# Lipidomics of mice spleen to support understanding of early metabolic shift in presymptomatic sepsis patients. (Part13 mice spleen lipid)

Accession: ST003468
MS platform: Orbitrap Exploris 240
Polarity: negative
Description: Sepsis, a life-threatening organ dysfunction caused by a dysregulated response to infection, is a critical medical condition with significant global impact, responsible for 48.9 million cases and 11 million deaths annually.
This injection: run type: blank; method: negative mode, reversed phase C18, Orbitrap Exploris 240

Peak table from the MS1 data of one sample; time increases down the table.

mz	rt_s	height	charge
530.867	808	4.7e4	-
445.110	808	2.9e4	-
339.916	808	2.7e4	-
609.329	808	2.6e4	-
326.904	808	2.4e4	-
297.908	808	2.4e4	-
639.230	809	3.3e4	-
305.927	809	2.6e4	-
204.957	809	2.5e4	-
222.028	809	2.4e4	-
355.158	810	5.3e4	-
370.886	810	4.4e4	-
209.079	810	2.6e4	-
619.223	811	4.8e4	-
560.886	811	3.6e4	-
208.936	811	3.4e4	-
265.904	811	2.9e4	-
241.946	811	2.7e4	-
243.947	811	2.5e4	-
575.179	811	2.4e4	-
636.821	811	2.2e4	-
695.546	812	3.9e4	-
628.250	812	3.7e4	-
459.326	812	3.0e4	-
295.043	812	2.7e4	-
353.199	812	2.1e4	-
620.219	812	4.0e4	-
593.854	812	2.9e4	-
411.881	812	2.9e4	-
520.836	812	2.2e4	-
582.530	812	2.2e4	-
302.899	813	3.1e4	-
389.891	813	3.0e4	-
206.966	813	2.2e4	-
627.255	814	3.3e4	-
225.799	814	2.6e4	-
609.194	814	2.6e4	-
728.812	814	2.6e4	-
402.163	814	2.3e4	-
650.801	814	2.8e4	-
